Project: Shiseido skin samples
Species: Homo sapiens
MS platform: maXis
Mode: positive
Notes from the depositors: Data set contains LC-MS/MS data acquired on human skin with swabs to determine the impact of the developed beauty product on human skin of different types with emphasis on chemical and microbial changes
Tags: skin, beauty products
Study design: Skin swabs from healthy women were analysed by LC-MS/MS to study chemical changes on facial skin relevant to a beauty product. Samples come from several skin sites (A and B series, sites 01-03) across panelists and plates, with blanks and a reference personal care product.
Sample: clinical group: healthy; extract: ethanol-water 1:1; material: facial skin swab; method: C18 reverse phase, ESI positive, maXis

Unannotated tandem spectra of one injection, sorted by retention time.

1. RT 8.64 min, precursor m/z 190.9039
108.9045=68%
146.9154=42%
150.1063=61%
175.0843=100%
178.9074=89%

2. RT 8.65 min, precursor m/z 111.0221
100.0155=100%

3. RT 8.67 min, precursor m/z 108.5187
100.5107=100%

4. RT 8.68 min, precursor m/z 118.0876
117.0200=11%
118.0882=100%

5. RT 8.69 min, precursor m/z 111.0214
106.0144=100%

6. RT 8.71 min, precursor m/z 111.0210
109.0170=100%

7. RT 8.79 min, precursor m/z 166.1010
85.0659=89%
107.1175=36%
124.0865=100%
164.1246=58%

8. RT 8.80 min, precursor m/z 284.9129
116.9692=60%
194.8669=92%
204.0322=81%
215.8951=93%
227.2349=69%
241.1407=50%
242.0907=100%
256.8963=61%
261.9006=79%
279.9127=66%

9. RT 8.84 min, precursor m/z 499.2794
182.0654=17%
199.1700=20%
265.2643=13%
284.8192=34%
332.9713=12%
352.7905=15%
425.1803=18%
428.9244=13%
497.3894=13%
499.2742=100%

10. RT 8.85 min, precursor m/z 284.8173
133.0817=45%
146.9431=18%
225.1371=39%
233.8950=25%
238.1199=45%
249.7424=32%
267.0352=36%
279.9009=100%
279.9701=56%
283.2288=33%

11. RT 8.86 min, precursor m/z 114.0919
113.0731=16%
114.0668=20%
114.0906=100%

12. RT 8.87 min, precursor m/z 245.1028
80.9477=26%
124.0934=15%
228.8746=37%
245.1014=100%

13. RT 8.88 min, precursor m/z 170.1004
109.1015=34%
130.0623=19%
170.1008=100%

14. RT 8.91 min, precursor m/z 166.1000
125.0723=15%
130.9336=11%
166.0968=100%

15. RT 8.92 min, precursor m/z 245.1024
107.9795=15%
158.9683=6%
162.0660=13%
186.0996=15%
245.1021=100%

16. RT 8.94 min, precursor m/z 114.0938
113.0303=19%
113.0720=15%
114.0285=26%
114.0936=100%

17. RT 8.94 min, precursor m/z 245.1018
124.0853=24%
164.1456=12%
204.1474=26%
217.1701=16%
242.2357=10%
245.1021=100%

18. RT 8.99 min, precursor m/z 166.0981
80.9475=13%
124.0798=13%
124.1607=4%
125.0858=20%
166.1000=100%

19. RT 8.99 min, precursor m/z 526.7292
95.0862=31%
136.0755=26%
153.1021=23%
173.1561=25%
190.9086=100%
208.9152=49%
211.0776=24%
228.9904=35%
265.2793=23%
394.3410=24%

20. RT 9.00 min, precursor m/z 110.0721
109.0737=21%
109.5191=18%
110.0705=100%

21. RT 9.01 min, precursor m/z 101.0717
90.0014=13%
101.0710=100%

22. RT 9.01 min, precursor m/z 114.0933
86.0596=14%
114.0910=100%

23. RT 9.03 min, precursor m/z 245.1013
124.0871=16%
205.0590=12%
245.0980=100%

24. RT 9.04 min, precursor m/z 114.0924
110.5140=11%
114.0919=100%

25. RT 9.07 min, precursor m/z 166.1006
83.0530=27%
123.0274=26%
124.0892=18%
148.0882=20%
166.0998=100%

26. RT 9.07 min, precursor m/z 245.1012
124.0891=14%
153.9821=17%
179.9774=18%
180.9565=21%
187.1079=14%
189.1005=21%
201.1041=15%
203.1149=7%
245.0999=100%

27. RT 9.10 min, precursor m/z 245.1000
124.0840=21%
163.0956=5%
186.0706=14%
243.1587=5%
245.0986=100%

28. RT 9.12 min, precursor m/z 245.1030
139.0967=12%
162.1008=15%
168.9599=3%
175.1011=10%
176.0348=14%
202.8487=5%
215.2652=3%
226.1787=19%
245.1002=100%

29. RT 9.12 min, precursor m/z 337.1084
101.0624=47%
111.1199=30%
115.0257=7%
143.0846=26%
268.0938=7%
335.1712=23%
335.2158=23%
337.1093=100%

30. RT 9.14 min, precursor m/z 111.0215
110.0730=100%
111.0667=74%
111.0931=66%

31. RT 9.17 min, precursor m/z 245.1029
124.0867=22%
154.9749=25%
160.0747=15%
199.1107=26%
245.1009=100%

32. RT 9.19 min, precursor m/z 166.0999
125.0879=12%
150.0713=7%
166.1023=100%

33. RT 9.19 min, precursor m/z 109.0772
109.0749=100%

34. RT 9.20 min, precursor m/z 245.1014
107.9672=17%
136.9667=17%
185.0897=11%
217.1363=15%
227.1627=12%
245.1028=100%

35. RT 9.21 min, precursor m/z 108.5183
108.0778=100%

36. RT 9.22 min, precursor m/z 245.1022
124.0734=18%
228.1135=8%
245.1024=100%

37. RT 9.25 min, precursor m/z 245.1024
124.0841=100%
158.9678=63%
185.9758=98%
199.0931=96%

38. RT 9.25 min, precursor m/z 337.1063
190.9003=16%
254.8307=13%
275.8565=16%
335.1861=25%
337.1036=100%

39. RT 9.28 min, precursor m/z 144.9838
103.9579=43%
121.9680=100%
144.9853=65%

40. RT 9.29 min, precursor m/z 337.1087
141.0949=15%
179.0664=11%
279.1909=15%
293.0525=15%
296.1490=13%
322.1284=8%
337.1080=100%

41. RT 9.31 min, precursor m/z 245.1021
124.0861=15%
159.0802=33%
162.0918=18%
163.9673=23%
185.1186=18%
228.1076=16%
245.1038=100%

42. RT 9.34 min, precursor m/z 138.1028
80.9474=100%

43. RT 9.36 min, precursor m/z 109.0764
99.5127=100%

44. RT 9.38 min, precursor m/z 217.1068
80.9476=20%
217.1039=100%

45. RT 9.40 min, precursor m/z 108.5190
76.9455=100%

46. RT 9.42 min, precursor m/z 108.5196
108.0804=68%
108.5236=100%

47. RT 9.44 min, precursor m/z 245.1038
124.0863=17%
162.9648=18%
186.9613=13%
187.1028=23%
188.1168=6%
201.0114=12%
245.1015=100%

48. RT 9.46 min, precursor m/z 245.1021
178.9955=13%
245.0989=100%

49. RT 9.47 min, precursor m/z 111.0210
97.9487=100%

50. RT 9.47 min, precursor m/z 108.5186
96.6343=19%
108.5162=100%

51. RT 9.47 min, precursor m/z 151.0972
110.0721=63%
119.1074=14%
151.0941=100%

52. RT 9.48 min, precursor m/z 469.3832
87.0476=19%
158.9602=14%
231.0822=11%
287.1661=15%
301.0580=13%
302.8793=15%
467.1847=16%
467.3674=34%
467.4220=13%
469.3802=100%

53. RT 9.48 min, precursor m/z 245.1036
124.0858=62%
179.9756=78%
187.0976=69%
197.9888=83%
211.8703=12%
219.1219=100%
226.1082=74%

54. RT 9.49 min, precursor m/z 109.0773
108.0575=16%
109.0778=100%

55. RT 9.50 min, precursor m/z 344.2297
90.9750=14%
133.0870=27%
163.0759=9%
171.1030=16%
176.9732=17%
205.0471=22%
297.8961=18%
299.1822=31%
327.1983=100%
328.1979=28%

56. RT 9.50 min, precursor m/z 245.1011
143.9714=11%
161.1019=20%
201.0961=8%
228.1455=10%
245.1014=100%

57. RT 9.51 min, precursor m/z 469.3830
103.0746=10%
104.9719=7%
163.9066=9%
280.9090=7%
287.1707=12%
399.0468=8%
444.9140=7%
450.9781=10%
466.3695=6%
469.3772=100%

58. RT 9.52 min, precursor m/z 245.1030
107.9645=21%
124.0817=11%
157.9796=13%
186.1324=8%
201.1367=13%
206.2407=4%
245.0998=100%

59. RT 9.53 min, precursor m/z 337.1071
106.0392=100%
123.0406=83%
132.9890=79%
162.9050=76%
202.0040=45%
250.2093=59%
259.1360=67%
270.0842=51%
335.1677=64%
335.2238=87%

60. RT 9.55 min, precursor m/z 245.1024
109.0757=12%
158.9637=14%
160.0739=9%
161.9710=13%
198.0963=9%
245.0987=100%

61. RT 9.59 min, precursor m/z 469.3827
82.9414=36%
210.0639=39%
264.8502=26%
288.1806=32%
350.8350=27%
364.8765=45%
428.9786=41%
449.2583=27%
467.2407=29%
467.3645=100%

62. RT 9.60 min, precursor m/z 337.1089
90.9744=15%
107.9690=15%
114.0555=17%
200.9756=11%
208.9209=12%
306.2095=3%
335.1609=19%
337.1072=100%

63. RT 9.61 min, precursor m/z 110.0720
91.0076=39%
99.5135=100%
108.5200=62%
110.0721=96%

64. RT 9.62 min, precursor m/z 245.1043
124.0827=21%
148.0789=20%
160.9224=20%
189.1128=14%
216.1505=12%
245.1017=100%

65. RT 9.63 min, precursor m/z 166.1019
109.0777=25%
148.0827=19%
166.1003=100%

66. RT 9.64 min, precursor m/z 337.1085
103.0644=10%
135.0021=8%
152.0956=16%
168.9719=14%
252.2680=13%
289.9966=25%
335.1907=15%
335.2176=29%
335.2493=20%
337.1045=100%

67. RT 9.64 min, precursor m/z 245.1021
124.0916=29%
148.0852=24%
158.9653=13%
189.0752=28%
245.0998=100%

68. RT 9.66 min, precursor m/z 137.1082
136.0842=21%
136.1132=28%
137.0743=35%
137.1089=100%

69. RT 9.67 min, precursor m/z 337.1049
268.2548=16%
313.0653=4%
333.9950=14%
335.1592=16%
335.3069=19%
337.1031=100%

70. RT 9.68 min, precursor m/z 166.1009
123.0828=10%
124.0900=19%
149.0819=11%
166.0978=100%

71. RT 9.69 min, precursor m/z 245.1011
90.9748=14%
107.9685=30%
124.0858=10%
172.1182=15%
202.0738=9%
205.0775=12%
229.1603=12%
245.1018=100%

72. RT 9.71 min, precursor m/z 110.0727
109.0567=9%
109.0772=100%
109.1371=2%
110.0714=68%

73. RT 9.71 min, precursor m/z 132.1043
86.0956=100%
111.0206=89%
115.9617=56%
116.9694=40%

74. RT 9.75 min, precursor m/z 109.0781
93.0431=100%

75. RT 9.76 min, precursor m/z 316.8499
80.9461=20%
90.9716=28%
133.9314=20%
174.0747=31%
190.9035=28%
202.8649=32%
242.1865=29%
270.0822=28%
314.6919=27%
315.1852=100%

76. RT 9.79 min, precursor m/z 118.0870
118.0854=100%

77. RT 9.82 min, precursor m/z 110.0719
99.5150=51%
108.5156=100%
110.0697=53%

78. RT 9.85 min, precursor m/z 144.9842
103.9572=14%
104.8582=6%
121.9672=100%
123.9758=7%
131.9649=12%
134.0495=3%
144.9863=84%

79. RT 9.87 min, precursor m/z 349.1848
192.0814=4%
211.1008=4%
222.9634=4%
266.1290=3%
281.0949=5%
308.2193=4%
333.0035=2%
347.0503=1%
347.1680=5%
349.1860=100%

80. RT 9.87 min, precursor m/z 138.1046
97.0770=100%

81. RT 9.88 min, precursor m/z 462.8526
90.9793=29%
148.0839=24%
158.9641=100%
158.9818=31%
223.8808=31%
226.9481=57%
227.9555=27%
262.8690=29%
294.9408=79%
461.1943=26%

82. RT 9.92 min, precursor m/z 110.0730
90.5060=22%
99.5138=24%
110.0732=100%

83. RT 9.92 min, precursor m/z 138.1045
137.1062=34%
138.0726=15%
138.1029=100%
138.1266=11%

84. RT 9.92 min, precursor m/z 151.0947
111.0625=100%

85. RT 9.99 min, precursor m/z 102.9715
79.0193=6%
82.0196=4%
84.9601=100%
88.0241=20%
97.0336=10%
99.0254=6%
100.0397=6%
102.9715=18%

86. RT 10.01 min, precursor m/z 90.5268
78.9789=10%
79.0180=33%
88.0224=100%
89.0215=11%
